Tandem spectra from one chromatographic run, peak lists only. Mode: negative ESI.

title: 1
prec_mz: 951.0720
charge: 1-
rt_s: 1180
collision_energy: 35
mz_array: [301.0088, 612.9792, 932.8069]
intensity_array: [3, 2, 100]

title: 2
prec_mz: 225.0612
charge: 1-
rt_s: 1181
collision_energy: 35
mz_array: [178.9542]
intensity_array: [100]

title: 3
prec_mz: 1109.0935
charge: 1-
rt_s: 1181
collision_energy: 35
mz_array: [671.0898, 932.9792, 934.8911, 944.8384, 946.8948, 972.7970, 990.8925, 1048.7391]
intensity_array: [4, 15, 33, 4, 3, 69, 11, 100]

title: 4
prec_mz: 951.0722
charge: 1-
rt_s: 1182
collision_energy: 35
mz_array: [301.0651, 612.8521, 932.7714]
intensity_array: [3, 2, 100]

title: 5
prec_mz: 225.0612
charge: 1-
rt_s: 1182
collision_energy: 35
mz_array: [178.9959]
intensity_array: [100]

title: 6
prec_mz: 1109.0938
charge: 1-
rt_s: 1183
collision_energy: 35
mz_array: [670.9730, 932.8586, 934.8948, 944.9802, 946.9508, 972.2772, 972.9554, 990.7820, 1048.7449, 1080.8145]
intensity_array: [5, 17, 35, 4, 3, 8, 71, 13, 100, 2]

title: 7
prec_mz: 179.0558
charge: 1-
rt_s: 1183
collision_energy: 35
mz_array: [87.0224, 88.9984, 113.0670, 117.0081, 118.9400, 130.9232, 135.0270, 143.1131, 148.9477, 161.0001]
intensity_array: [10, 70, 13, 7, 42, 21, 8, 69, 18, 100]

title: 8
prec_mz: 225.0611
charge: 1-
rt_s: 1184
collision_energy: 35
mz_array: [179.0510]
intensity_array: [100]

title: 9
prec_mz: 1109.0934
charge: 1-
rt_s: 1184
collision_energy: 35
mz_array: [632.9774, 670.9261, 932.8418, 934.8867, 944.8788, 946.9918, 972.7667, 990.8995, 1048.7102, 1080.7899]
intensity_array: [2, 5, 15, 36, 4, 4, 84, 15, 100, 3]

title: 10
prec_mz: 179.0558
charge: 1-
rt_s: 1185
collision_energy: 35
mz_array: [87.0145, 88.9971, 101.0984, 106.9100, 112.9842, 118.9876, 130.9214, 143.0899, 148.9223, 161.0072]
intensity_array: [12, 62, 7, 8, 17, 43, 18, 60, 11, 100]

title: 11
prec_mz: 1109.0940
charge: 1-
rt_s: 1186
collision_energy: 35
mz_array: [671.0981, 932.8722, 934.3610, 935.0226, 944.9187, 946.9006, 972.7778, 990.9061, 1048.7551, 1080.8236]
intensity_array: [5, 17, 4, 32, 5, 4, 84, 15, 100, 2]

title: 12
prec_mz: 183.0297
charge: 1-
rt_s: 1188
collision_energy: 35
mz_array: [123.9530, 167.9754]
intensity_array: [85, 100]

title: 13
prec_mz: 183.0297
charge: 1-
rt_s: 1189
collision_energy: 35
mz_array: [123.9825, 167.9824]
intensity_array: [86, 100]

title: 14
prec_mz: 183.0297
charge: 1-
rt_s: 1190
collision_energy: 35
mz_array: [124.0109, 167.9814]
intensity_array: [85, 100]

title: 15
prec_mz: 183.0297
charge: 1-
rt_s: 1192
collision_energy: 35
mz_array: [123.9905, 167.9509, 183.0272]
intensity_array: [92, 100, 3]

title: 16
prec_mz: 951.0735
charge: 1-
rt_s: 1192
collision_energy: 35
mz_array: [301.0703, 932.7805]
intensity_array: [4, 100]

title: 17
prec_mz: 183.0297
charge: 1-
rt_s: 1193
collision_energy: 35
mz_array: [124.0081, 167.9114]
intensity_array: [86, 100]

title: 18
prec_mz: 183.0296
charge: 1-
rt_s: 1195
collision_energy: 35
mz_array: [124.0442, 168.0401]
intensity_array: [87, 100]

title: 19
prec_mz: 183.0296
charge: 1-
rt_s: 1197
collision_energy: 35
mz_array: [123.9917, 167.9370]
intensity_array: [83, 100]

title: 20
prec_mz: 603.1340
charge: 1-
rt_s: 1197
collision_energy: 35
mz_array: [219.0925, 221.1826, 269.1421, 287.1140, 297.0677, 305.0783, 315.0566, 451.0712, 465.0297, 477.1619]
intensity_array: [3, 2, 12, 2, 3, 100, 70, 68, 32, 6]

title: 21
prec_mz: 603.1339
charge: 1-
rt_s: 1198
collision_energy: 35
mz_array: [219.2112, 269.1176, 287.1339, 297.0809, 305.1194, 315.1197, 451.0306, 465.0635, 477.1262, 559.0864]
intensity_array: [4, 13, 3, 4, 100, 74, 71, 35, 8, 2]

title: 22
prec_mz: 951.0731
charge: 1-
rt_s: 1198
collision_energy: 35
mz_array: [300.9410, 612.9033, 932.7923]
intensity_array: [3, 3, 100]

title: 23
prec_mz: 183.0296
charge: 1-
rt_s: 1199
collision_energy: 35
mz_array: [123.9770, 168.0227]
intensity_array: [87, 100]

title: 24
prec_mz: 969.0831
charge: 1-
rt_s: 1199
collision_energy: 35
mz_array: [301.0756, 816.9903, 889.4184, 907.0287, 915.0633, 932.8293, 950.7658]
intensity_array: [4, 3, 3, 10, 7, 6, 100]

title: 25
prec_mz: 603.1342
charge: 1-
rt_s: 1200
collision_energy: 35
mz_array: [219.1024, 269.0861, 287.1500, 297.1186, 305.1154, 315.1035, 451.0306, 465.0510, 477.1506]
intensity_array: [3, 15, 3, 4, 100, 73, 73, 34, 6]

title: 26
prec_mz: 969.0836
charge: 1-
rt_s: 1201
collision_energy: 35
mz_array: [635.0572, 817.1732, 894.9440, 897.3072, 905.0067, 906.8023, 914.4679, 924.7122, 932.8839, 950.8536]
intensity_array: [4, 4, 3, 2, 3, 24, 4, 3, 5, 100]

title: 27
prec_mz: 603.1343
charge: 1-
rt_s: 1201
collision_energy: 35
mz_array: [219.1774, 221.1416, 269.0822, 297.0864, 305.1270, 315.1097, 451.0338, 465.1270, 477.1307, 585.0435]
intensity_array: [4, 2, 14, 4, 100, 72, 66, 33, 7, 3]

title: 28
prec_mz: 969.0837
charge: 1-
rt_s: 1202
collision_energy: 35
mz_array: [633.0184, 635.3644, 754.8882, 877.1236, 888.8954, 906.9529, 924.9299, 939.2886, 950.2536, 950.9133]
intensity_array: [8, 4, 4, 6, 5, 19, 4, 4, 40, 100]

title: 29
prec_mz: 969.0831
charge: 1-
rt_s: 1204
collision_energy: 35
mz_array: [300.9247, 405.2169, 633.0299, 667.0207, 851.0726, 888.8741, 906.8295, 924.9583, 932.8714, 950.7054]
intensity_array: [5, 4, 5, 4, 6, 5, 15, 26, 18, 100]

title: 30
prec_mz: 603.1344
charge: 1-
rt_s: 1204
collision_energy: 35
mz_array: [219.1451, 269.1558, 287.0342, 297.1662, 305.0665, 315.1526, 451.0947, 465.1636, 477.0579, 585.0942]
intensity_array: [3, 12, 2, 4, 100, 69, 67, 33, 6, 2]

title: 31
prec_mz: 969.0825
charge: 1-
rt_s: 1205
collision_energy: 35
mz_array: [301.1883, 850.9003, 863.0105, 888.8607, 894.9702, 906.7672, 914.7599, 924.7325, 932.8416, 950.7853]
intensity_array: [4, 4, 3, 4, 9, 8, 9, 12, 4, 100]

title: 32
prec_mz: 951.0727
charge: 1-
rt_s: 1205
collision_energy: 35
mz_array: [301.0328, 612.9992, 932.8194]
intensity_array: [4, 3, 100]

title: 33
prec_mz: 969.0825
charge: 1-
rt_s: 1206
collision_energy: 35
mz_array: [633.0312, 634.9915, 876.9874, 881.4910, 908.1968, 924.9422, 926.0306, 933.4216, 950.7437, 951.8018]
intensity_array: [11, 12, 15, 15, 16, 16, 15, 13, 50, 100]

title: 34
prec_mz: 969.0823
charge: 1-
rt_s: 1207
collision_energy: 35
mz_array: [301.1407, 635.1649, 867.0709, 906.8148, 914.7580, 924.3851, 925.0587, 932.6340, 940.8845, 950.7134]
intensity_array: [7, 5, 6, 19, 11, 5, 13, 5, 5, 100]

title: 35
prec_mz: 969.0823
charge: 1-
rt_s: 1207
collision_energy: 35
mz_array: [301.2665, 709.7585, 816.8582, 836.9954, 877.0737, 895.0140, 925.6599, 930.0132, 949.9949, 951.5833]
intensity_array: [8, 10, 9, 10, 11, 15, 13, 8, 11, 100]

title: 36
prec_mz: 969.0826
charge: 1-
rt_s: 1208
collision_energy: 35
mz_array: [495.0737, 633.0374, 711.5042, 755.0771, 850.8885, 881.1276, 906.8881, 925.1560, 940.5150, 950.7253]
intensity_array: [7, 7, 5, 7, 4, 7, 21, 9, 6, 100]

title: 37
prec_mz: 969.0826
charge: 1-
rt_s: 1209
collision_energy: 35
mz_array: [711.8386, 794.5731, 882.1246, 906.9182, 915.5672, 925.0912, 925.9985, 933.6889, 937.5195, 951.7064]
intensity_array: [6, 6, 7, 10, 8, 5, 38, 17, 7, 100]

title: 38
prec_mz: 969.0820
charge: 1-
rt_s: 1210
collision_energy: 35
mz_array: [301.0178, 710.9863, 852.9951, 897.2496, 906.8521, 924.5479, 925.1906, 932.7078, 941.2421, 950.7910]
intensity_array: [4, 4, 3, 4, 17, 13, 3, 10, 4, 100]

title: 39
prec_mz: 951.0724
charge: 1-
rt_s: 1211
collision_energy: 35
mz_array: [300.9859, 444.9731, 612.8428, 932.8286]
intensity_array: [5, 2, 4, 100]

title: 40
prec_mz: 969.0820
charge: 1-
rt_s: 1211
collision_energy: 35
mz_array: [291.0993, 632.9051, 635.2642, 898.1672, 906.7400, 907.9844, 916.0776, 924.9178, 950.8422, 951.9624]
intensity_array: [9, 9, 7, 10, 14, 21, 7, 10, 53, 100]

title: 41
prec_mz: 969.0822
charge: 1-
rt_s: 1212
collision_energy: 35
mz_array: [451.4256, 633.0030, 862.6862, 889.0025, 906.9596, 910.2310, 914.8961, 932.5995, 933.3036, 950.7652]
intensity_array: [2, 4, 4, 7, 13, 7, 3, 19, 3, 100]

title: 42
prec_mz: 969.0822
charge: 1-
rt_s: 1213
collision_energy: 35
mz_array: [299.1902, 301.0054, 465.2589, 693.9676, 881.9786, 889.0302, 908.1844, 924.9225, 925.7236, 951.8286]
intensity_array: [6, 8, 6, 7, 7, 5, 14, 9, 28, 100]

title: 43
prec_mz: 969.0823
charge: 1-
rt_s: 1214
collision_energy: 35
mz_array: [799.0141, 881.1661, 888.9206, 895.0941, 896.4937, 900.6932, 907.2252, 924.5303, 932.7055, 950.7622]
intensity_array: [2, 4, 3, 3, 3, 4, 3, 4, 5, 100]

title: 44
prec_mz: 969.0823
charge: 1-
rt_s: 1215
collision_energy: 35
mz_array: [554.0480, 634.8879, 710.9741, 879.3372, 907.9008, 910.0581, 926.1141, 933.8624, 950.5021, 951.7287]
intensity_array: [5, 9, 8, 10, 14, 10, 16, 13, 19, 100]

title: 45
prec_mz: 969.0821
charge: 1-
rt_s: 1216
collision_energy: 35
mz_array: [781.2127, 798.7587, 817.1685, 880.7837, 888.9960, 895.3049, 906.7265, 924.8411, 932.9434, 950.7310]
intensity_array: [4, 5, 7, 4, 4, 9, 6, 7, 8, 100]

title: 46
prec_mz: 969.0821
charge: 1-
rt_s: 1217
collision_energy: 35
mz_array: [901.0255, 908.2823, 909.4847, 915.8569, 924.8700, 925.5682, 934.1680, 948.7070, 950.7470, 951.8034]
intensity_array: [5, 4, 4, 4, 4, 4, 8, 8, 17, 100]

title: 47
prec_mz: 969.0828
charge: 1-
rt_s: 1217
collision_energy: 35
mz_array: [888.8043, 900.4990, 904.7097, 906.4945, 907.1240, 909.4649, 925.0676, 932.5720, 950.2256, 950.9263]
intensity_array: [7, 4, 7, 9, 15, 4, 4, 4, 16, 100]

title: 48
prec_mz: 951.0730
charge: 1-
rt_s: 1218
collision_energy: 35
mz_array: [301.0354, 613.0075, 932.8300]
intensity_array: [5, 3, 100]

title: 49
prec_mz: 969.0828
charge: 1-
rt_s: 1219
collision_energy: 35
mz_array: [635.0576, 662.5510, 710.9520, 873.3538, 889.9062, 908.0065, 910.2565, 915.8718, 926.1041, 951.8403]
intensity_array: [9, 8, 10, 10, 12, 37, 14, 8, 8, 100]

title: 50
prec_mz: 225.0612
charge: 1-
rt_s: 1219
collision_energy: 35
mz_array: [178.9479]
intensity_array: [100]

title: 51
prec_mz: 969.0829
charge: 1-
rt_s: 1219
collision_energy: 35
mz_array: [513.9725, 617.3878, 635.1243, 710.1299, 772.8787, 816.8997, 906.7921, 925.1396, 932.6310, 950.7686]
intensity_array: [5, 4, 4, 4, 3, 4, 15, 4, 8, 100]

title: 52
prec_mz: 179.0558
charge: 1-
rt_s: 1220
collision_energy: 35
mz_array: [71.0637, 86.9198, 88.9532, 101.0539, 113.1292, 118.8998, 131.0027, 143.0373, 149.1073, 160.9330]
intensity_array: [8, 15, 81, 11, 18, 49, 17, 80, 9, 100]

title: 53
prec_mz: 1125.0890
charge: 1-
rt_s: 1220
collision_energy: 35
mz_array: [767.0303, 904.6598, 906.9150, 932.9395, 962.4144, 970.9446, 988.7693, 1080.8694, 1106.2146, 1106.9001]
intensity_array: [6, 11, 13, 10, 6, 8, 13, 100, 9, 40]

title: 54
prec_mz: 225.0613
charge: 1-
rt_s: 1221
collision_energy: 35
mz_array: [178.9706]
intensity_array: [100]

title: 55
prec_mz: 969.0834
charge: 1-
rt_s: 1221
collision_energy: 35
mz_array: [635.1048, 709.8074, 888.7626, 906.5142, 915.0047, 924.1601, 924.9550, 932.3041, 933.0302, 950.7650]
intensity_array: [6, 4, 6, 16, 7, 6, 6, 6, 6, 100]

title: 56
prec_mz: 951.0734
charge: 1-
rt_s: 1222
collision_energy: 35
mz_array: [300.9897, 613.0524, 932.8496]
intensity_array: [4, 2, 100]

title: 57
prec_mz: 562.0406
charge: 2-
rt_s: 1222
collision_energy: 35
mz_array: [353.0500, 444.9459, 459.0643, 480.9755, 489.0189, 493.9105, 503.0342, 531.0416, 540.0071, 552.8998]
intensity_array: [10, 10, 100, 91, 13, 12, 62, 11, 15, 19]

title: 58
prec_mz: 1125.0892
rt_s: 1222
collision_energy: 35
mz_array: [904.8798, 906.8147, 933.0162, 944.8545, 948.8713, 972.8979, 988.8762, 1020.7058, 1080.8673, 1106.9093]
intensity_array: [30, 52, 23, 36, 17, 15, 14, 20, 100, 47]

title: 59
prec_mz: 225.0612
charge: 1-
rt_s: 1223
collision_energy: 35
mz_array: [178.9824]
intensity_array: [100]

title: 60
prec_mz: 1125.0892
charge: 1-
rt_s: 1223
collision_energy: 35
mz_array: [632.7035, 906.7979, 932.6531, 944.8606, 972.6815, 1037.1340, 1064.7432, 1080.1519, 1080.8041, 1106.6080]
intensity_array: [10, 37, 20, 22, 24, 10, 10, 29, 100, 58]

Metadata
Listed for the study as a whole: Jatropha curcas, blank sample
Acquired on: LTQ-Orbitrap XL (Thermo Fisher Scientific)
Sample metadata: organism: Jatropha curcas; dev stage: stage 3; tissue: fruit; isolate: KDRI2022_SE15_JC0003
Data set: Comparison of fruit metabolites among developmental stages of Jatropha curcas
